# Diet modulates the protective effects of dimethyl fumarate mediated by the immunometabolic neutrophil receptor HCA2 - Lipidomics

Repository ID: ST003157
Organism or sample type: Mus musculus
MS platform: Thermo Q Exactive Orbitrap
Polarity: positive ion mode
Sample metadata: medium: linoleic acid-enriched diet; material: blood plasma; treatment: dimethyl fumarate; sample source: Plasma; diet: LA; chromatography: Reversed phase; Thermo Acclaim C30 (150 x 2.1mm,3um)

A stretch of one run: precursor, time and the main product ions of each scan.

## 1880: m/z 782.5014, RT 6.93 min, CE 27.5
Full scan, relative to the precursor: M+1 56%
86.097	8
91.949	5
146.983	5
184.074	100
185.078	10
186.078	12
514.460	16
638.453	11

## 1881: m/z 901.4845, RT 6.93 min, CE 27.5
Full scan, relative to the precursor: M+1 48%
86.097	26
91.949	30
91.955	30
100.900	13
133.087	13
146.982	24
174.987	13
343.378	15
377.322	16
514.464	100
574.614	17
603.858	15
638.455	96
694.884	16
697.521	40
698.301	15
734.170	17
746.501	16

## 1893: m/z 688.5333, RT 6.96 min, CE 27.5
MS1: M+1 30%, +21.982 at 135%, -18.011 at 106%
71.011	15
74.948	12
83.908	13
91.950	60
170.046	15
184.075	100
471.478	15

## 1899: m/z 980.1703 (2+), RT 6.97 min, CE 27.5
148.310	20
208.260	31
309.280	100
372.803	33
404.937	37
727.735	43
1628.229	51
1777.515	58

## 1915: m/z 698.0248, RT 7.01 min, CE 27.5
86.097	35
91.950	6
146.982	31
514.461	100
515.465	29
638.455	32
639.457	12

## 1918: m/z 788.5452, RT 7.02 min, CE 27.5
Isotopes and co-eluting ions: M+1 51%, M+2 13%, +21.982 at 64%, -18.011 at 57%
91.952	7
148.004	100
184.075	9
395.256	4
484.247	5
502.261	22

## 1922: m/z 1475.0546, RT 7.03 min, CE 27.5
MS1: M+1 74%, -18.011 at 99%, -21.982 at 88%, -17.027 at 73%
130.098	30
168.030	30
184.074	41
207.186	34
417.669	35
490.163	34
514.460	100
638.449	32
874.403	33
1087.681	43
1469.447	41

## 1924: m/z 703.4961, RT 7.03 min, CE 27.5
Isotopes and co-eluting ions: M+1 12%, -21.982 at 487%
86.097	7
91.952	13
146.982	14
184.074	100
185.077	26
186.079	9
520.437	5

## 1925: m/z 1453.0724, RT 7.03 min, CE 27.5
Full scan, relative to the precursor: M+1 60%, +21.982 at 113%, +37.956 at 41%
184.073	100
462.326	21
471.515	19
521.860	22
1203.713	22

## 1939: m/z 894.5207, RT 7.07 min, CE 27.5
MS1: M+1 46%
86.097	25
91.953	60
146.982	43
162.959	10
325.728	12
329.669	11
515.706	11
643.472	100
645.587	11
767.460	36

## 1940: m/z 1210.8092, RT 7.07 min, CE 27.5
91.953	21
211.185	6
259.170	100
321.323	6
368.116	7
421.848	6
688.180	7
716.992	6
929.457	7
943.271	7

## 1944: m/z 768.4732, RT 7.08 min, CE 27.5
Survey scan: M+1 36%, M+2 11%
86.097	25
89.060	4
91.952	8
95.086	5
146.982	100
184.075	11
317.383	4
495.443	29
517.425	54
641.418	32
700.490	26

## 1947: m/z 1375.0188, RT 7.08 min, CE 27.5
126.055	30
138.055	23
144.066	24
168.066	10
186.077	62
187.080	14
204.087	100
205.091	22
206.092	6
264.269	60
265.273	29
282.280	7
290.087	14
291.091	6
514.461	8
520.514	9
521.514	7
638.456	7

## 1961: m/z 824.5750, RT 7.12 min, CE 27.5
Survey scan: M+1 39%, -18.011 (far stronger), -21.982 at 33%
86.097	4
91.949	8
91.955	6
184.074	100

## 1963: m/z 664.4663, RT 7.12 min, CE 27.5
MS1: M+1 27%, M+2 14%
60.052	7
91.953	52
146.982	27
315.703	8
470.817	8
540.475	100
605.224	9
664.462	17

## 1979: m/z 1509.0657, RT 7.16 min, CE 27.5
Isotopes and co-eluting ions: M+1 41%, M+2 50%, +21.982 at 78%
148.080	4
171.731	4
184.074	100
185.077	7
258.291	4
258.462	4
284.079	5
317.402	5
1067.094	5
1218.781	5

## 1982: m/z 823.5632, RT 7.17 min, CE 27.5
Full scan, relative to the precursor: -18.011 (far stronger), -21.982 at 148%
87.886	8
91.950	30
176.786	8
184.074	100
185.078	13
305.981	18
409.435	9
437.680	10
576.409	9
592.477	8
640.498	43

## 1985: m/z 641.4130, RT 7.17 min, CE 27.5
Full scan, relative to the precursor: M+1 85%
63.033	25
78.989	25
91.949	79
116.873	22
146.982	100
147.844	27

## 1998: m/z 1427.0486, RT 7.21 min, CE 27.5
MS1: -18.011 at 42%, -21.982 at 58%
141.039	6
145.961	6
146.982	40
200.055	6
402.801	8
514.530	7
521.460	10
540.477	100
543.439	29
583.144	9
664.469	84
667.431	15
683.100	7
723.542	33
726.501	26
755.340	8

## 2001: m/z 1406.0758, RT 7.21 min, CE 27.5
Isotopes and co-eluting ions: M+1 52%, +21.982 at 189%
146.983	10
184.074	100
185.077	6
253.824	5
456.073	5
584.777	4
701.479	5
1087.673	6
1089.735	4

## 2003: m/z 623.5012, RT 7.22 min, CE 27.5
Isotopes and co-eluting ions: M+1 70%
67.055	93
69.070	52
79.055	59
81.070	100
83.086	38
91.055	56
91.949	62
93.070	37
95.086	74
105.071	37
109.101	29
119.086	65
121.101	51
123.117	40
133.102	77
337.276	49
365.432	28
623.504	32

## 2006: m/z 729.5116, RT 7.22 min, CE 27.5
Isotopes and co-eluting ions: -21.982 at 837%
86.097	14
87.100	6
91.954	14
129.018	5
146.982	25
148.985	6
184.074	100
185.077	24
190.123	4
282.816	5
340.086	5
524.470	7
544.446	7
546.453	10

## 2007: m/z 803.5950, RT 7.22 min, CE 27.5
86.097	9
91.950	6
146.982	18
184.074	100
185.077	5
620.476	11

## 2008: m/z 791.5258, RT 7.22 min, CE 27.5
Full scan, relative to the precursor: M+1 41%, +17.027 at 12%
60.052	5
86.097	22
91.948	14
91.955	12
146.982	19
184.074	6
309.281	4
540.398	7
540.476	100
664.470	47
709.821	4
723.539	10

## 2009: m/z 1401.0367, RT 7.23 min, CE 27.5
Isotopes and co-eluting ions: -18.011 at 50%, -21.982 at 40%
121.045	14
146.982	48
175.882	17
186.076	19
540.476	100
619.819	19
664.467	55
723.540	27
1138.239	23
1278.833	21

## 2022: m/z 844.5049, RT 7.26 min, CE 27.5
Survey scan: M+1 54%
65.939	6
86.097	30
91.951	8
146.982	51
184.074	28
285.244	7
489.239	5
571.473	10
593.456	100
717.450	28
776.520	15

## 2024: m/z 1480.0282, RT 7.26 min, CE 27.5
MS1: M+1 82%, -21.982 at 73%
146.982	73
184.074	12
198.088	13
341.873	12
543.438	51
571.472	16
593.455	100
643.562	11
665.468	15
667.427	39
717.441	41
726.507	32
776.521	40
821.705	14
987.167	15
1131.759	11

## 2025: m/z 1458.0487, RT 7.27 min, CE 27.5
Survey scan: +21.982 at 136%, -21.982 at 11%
184.074	100
185.077	7

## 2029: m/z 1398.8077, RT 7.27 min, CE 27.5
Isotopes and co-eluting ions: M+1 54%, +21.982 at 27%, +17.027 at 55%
126.056	25
138.056	24
144.066	30
146.982	93
169.064	20
186.077	63
204.088	100
219.815	19
264.269	64
521.460	32
543.441	51
568.097	17
571.474	21
625.458	19
667.429	26
668.438	24
863.211	22
1301.151	23

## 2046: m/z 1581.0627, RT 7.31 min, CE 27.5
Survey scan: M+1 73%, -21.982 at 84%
146.982	34
150.895	26
161.646	29
184.073	56
186.302	29
205.064	31
237.046	33
354.256	42
364.957	42
484.676	47
514.618	44
593.458	100
594.473	49
607.447	44
643.463	56

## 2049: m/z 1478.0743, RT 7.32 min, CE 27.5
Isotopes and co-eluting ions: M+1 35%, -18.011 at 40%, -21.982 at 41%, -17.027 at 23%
146.982	71
153.035	40
205.799	31
540.474	91
541.480	100
593.455	70
594.452	44
664.465	75
665.466	48
1217.540	45

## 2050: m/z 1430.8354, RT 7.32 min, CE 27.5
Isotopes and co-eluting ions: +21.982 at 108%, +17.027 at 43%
126.055	15
146.982	20
152.130	11
184.074	100
204.087	22
264.270	27
312.816	11
414.878	11
613.536	13
853.359	12
1058.813	11
1371.375	12
1412.546	13

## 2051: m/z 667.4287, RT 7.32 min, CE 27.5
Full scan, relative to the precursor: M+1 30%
76.932	22
91.949	100
124.014	28
146.983	92
390.851	28
403.862	27

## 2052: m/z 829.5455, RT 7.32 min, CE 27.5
86.097	6
91.949	5
184.074	100

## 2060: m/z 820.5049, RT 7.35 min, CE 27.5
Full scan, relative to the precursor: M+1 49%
83.034	6
86.097	41
91.953	21
121.101	6
146.982	100
184.074	22
439.223	7
547.475	21
569.456	78
579.775	7
637.477	16
693.450	37
752.524	25

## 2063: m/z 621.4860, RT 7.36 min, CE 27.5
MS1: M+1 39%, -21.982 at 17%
55.055	47
67.054	76
81.070	56
83.086	66
91.054	46
91.949	100
93.071	48
95.086	75
135.117	53
227.915	47
301.312	47
311.328	61
380.453	54
472.277	50
521.384	52
530.501	53
570.762	50
621.486	57

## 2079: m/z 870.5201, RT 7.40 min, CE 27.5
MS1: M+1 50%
86.097	31
91.952	7
146.982	46
311.259	6
597.489	7
619.472	100
743.467	25
802.536	16

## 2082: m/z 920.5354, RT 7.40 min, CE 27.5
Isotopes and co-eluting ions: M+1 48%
86.097	22
91.949	12
91.955	5
146.982	45
647.506	5
669.488	100
793.480	19
852.548	9

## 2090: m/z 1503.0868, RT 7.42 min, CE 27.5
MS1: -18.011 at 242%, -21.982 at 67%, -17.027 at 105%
118.266	33
132.703	36
146.982	79
184.075	35
255.468	33
274.343	29
501.369	35
506.920	35
540.475	100
619.469	58
664.465	65
835.181	48
1419.380	40

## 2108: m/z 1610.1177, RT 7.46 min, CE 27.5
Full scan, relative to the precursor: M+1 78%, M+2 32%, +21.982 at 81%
146.981	5
184.074	100
382.863	4
395.352	4
569.460	7
570.467	6
784.525	5
842.044	5

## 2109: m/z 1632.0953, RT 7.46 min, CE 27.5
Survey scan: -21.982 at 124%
118.486	7
146.982	44
184.074	16
184.304	8
190.639	8
254.002	10
448.169	11
503.371	16
569.459	21
619.473	100
649.330	14
669.486	98
743.470	20
793.491	19
802.543	16

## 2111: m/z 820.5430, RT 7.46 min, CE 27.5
86.097	36
91.950	4
146.982	100
184.074	5
465.238	5
547.474	23
569.456	83
637.480	9
693.449	35
752.524	24
761.475	7

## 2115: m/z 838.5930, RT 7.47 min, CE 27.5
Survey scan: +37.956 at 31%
86.097	5
91.952	17
146.982	12
184.074	100
274.888	5
569.447	5
570.458	8
660.830	5
694.451	7
753.515	4

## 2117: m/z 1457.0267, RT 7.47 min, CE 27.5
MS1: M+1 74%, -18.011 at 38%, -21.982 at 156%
129.863	17
146.982	76
167.086	17
184.074	100
252.759	15
265.101	15
277.869	16
410.921	17
501.243	16
547.472	26
569.456	33
570.459	28
693.452	20
1427.777	18

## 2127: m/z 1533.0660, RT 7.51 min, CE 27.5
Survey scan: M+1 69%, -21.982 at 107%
146.982	100
184.074	9
547.473	13
548.475	7
569.455	62
570.462	29
597.483	8
619.472	73
620.477	50
693.452	31
694.456	22
743.455	19
744.462	20
752.526	24
753.517	18
802.534	13
803.534	16
1013.289	7

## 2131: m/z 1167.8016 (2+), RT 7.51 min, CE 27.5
547.469	25
569.457	100
570.464	36
619.476	67
620.476	14
647.499	14
669.484	61
670.489	20
693.447	62
743.465	35
752.524	75
753.529	31
793.492	27
802.535	22
969.778	15
1020.350	14
1258.614	17
1354.802	15

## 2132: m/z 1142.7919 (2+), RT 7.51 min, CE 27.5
245.061	7
452.658	7
547.475	29
569.455	100
570.461	27
619.473	91
619.568	12
620.480	21
693.447	75
694.454	17
743.471	33
744.477	9
752.526	77
753.528	19
802.536	33
803.537	15
1286.586	9
2042.310	12

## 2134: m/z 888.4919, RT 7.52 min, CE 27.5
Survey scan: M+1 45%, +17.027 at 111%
77.082	9
86.097	42
91.947	25
91.953	82
95.086	12
139.974	10
146.982	100
154.993	11
243.229	13
290.765	12
382.376	12
417.756	12
547.474	31
569.455	81
620.473	15
693.445	39
752.522	36

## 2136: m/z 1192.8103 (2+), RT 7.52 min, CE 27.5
253.037	21
384.395	23
457.189	28
569.460	71
586.379	27
619.473	73
649.428	28
669.492	100
670.492	52
693.452	47
743.461	53
752.522	68
802.536	37
852.561	43
1282.222	32
1373.692	31
1573.403	42
2105.523	33

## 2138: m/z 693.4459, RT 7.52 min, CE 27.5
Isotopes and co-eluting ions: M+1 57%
91.951	36
110.984	9
146.982	99
184.074	100
185.077	17
232.168	10
483.541	10
502.425	10
547.477	22
569.460	24

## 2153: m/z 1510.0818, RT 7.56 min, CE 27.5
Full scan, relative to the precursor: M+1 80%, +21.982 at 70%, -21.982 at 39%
146.982	16
184.074	100
569.453	5
570.459	5
596.473	5
780.551	5

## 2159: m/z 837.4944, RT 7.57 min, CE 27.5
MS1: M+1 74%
86.097	39
91.951	72
146.983	100
184.074	46
250.744	20
360.013	19
363.400	19
456.510	21
520.490	21
547.474	22
565.844	20
569.457	65
582.999	22
590.276	23
693.450	48
752.521	37
774.058	21

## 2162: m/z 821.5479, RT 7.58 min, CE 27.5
81.070	7
86.097	40
87.100	5
91.950	19
146.982	100
228.799	7
352.072	6
548.479	26
569.455	10
570.459	89
638.483	13
694.457	29
753.527	28
762.471	9

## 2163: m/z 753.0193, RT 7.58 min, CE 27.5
86.097	28
146.982	100
184.074	11
547.475	17
569.456	37
570.461	9
693.445	7

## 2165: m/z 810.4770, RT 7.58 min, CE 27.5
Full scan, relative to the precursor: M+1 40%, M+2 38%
86.097	7
91.951	13
146.982	11
184.074	100
185.078	17
186.079	16
569.455	9

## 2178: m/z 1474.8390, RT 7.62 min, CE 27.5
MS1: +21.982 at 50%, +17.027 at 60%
126.055	29
146.982	44
184.074	49
186.077	56
204.088	100
264.270	59
391.660	25
411.802	27
646.931	26
653.469	27
798.541	27
1191.878	30

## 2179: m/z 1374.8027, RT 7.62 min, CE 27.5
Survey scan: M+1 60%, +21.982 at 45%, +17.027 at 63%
144.065	23
146.983	27
186.077	63
204.087	100
278.713	20
383.688	17
440.268	18
522.526	58
1158.398	21
1168.101	21

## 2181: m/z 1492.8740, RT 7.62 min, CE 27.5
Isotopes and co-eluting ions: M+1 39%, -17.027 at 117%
120.987	14
146.982	26
184.074	100
186.078	17
204.086	28
218.004	14
264.270	19
528.478	42
529.481	18
652.465	34
1402.379	16

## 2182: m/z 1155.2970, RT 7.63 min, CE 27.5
86.097	36
91.950	100
91.955	49
146.982	83
502.336	26
556.940	32
569.456	42
619.467	32

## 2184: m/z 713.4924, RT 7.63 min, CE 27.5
58.942	5
86.097	29
87.100	5
91.951	20
146.982	32
285.243	4
286.246	8
508.505	4
528.477	14
529.481	26
530.483	100
653.466	5
654.477	32
692.802	4

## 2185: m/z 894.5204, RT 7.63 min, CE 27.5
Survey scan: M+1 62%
86.097	33
91.949	37
146.983	47
190.237	11
256.821	11
333.711	13
643.474	100
767.458	35

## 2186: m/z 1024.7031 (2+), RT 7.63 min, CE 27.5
145.511	11
151.015	11
205.106	12
224.929	13
245.246	15
264.271	22
309.280	100
391.556	19
966.977	22
1016.036	20
1207.648	22
1486.905	20
1625.535	24
2017.875	24

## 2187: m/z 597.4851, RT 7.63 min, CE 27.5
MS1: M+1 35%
55.055	34
57.070	55
67.055	44
69.070	41
71.086	50
81.070	54
84.909	36
91.953	100
93.070	51
95.086	46
105.071	34
121.102	66
311.261	45
329.841	38
338.186	45
536.678	45

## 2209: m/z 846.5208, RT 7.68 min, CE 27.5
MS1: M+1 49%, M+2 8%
86.097	39
91.954	5
146.982	100
162.956	4
465.240	4
573.490	28
595.471	82
719.464	35
778.540	21

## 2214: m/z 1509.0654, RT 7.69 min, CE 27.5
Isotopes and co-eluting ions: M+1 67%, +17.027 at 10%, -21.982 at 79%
146.982	100
174.363	14
184.074	44
384.106	14
569.457	33
570.457	28
573.489	17
594.333	14
595.467	43
596.472	34
693.453	15
704.553	12
719.464	26
752.512	16
753.530	15
778.531	18
779.537	14
832.663	14

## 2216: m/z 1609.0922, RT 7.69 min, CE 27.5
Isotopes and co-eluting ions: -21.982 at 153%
146.982	100
184.073	46
569.454	19
595.474	65
596.473	20
619.477	65
620.474	30
645.487	98
646.492	61
669.494	34
670.488	25
743.465	22
769.484	51
770.487	25
772.238	18
778.540	35
828.557	29
1159.533	18

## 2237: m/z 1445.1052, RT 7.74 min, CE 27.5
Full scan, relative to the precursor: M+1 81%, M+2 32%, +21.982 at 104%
146.982	7
184.074	100
528.479	38
652.464	25
686.823	7

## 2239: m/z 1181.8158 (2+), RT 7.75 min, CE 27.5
165.123	8
227.397	9
276.556	11
302.087	9
341.063	12
528.483	15
573.493	16
595.468	100
596.479	26
645.484	89
646.491	28
719.464	73
720.469	15
769.478	27
770.485	16
778.537	72
779.536	28
828.555	30

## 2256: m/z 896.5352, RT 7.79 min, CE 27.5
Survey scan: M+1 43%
86.097	23
146.982	46
623.502	7
645.487	100
769.481	22
828.557	14

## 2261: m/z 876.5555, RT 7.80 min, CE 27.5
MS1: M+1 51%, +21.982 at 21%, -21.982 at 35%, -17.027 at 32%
91.954	100
157.891	57
283.116	59
463.134	57
537.573	56

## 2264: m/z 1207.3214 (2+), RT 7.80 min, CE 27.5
311.165	12
320.826	13
327.022	16
595.473	39
645.486	100
646.491	77
719.465	20
769.484	42
770.481	36
778.544	28
828.560	44
829.559	27
1014.463	17
1217.717	22

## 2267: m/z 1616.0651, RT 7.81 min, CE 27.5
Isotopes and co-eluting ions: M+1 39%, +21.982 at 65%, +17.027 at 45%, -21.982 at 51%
146.982	5
184.074	100
185.077	4
283.020	5
645.496	5
756.561	7
757.568	5
826.576	5

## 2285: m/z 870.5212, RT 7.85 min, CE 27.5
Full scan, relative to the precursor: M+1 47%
62.079	7
86.097	33
91.949	14
91.955	16
93.955	9
109.128	7
146.982	50
167.078	9
616.954	9
619.474	100
635.170	9
743.458	31
802.529	19

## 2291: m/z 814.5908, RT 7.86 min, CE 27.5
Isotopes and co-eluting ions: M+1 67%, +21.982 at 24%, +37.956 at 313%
86.097	6
91.953	13
146.982	6
184.074	100
418.889	4
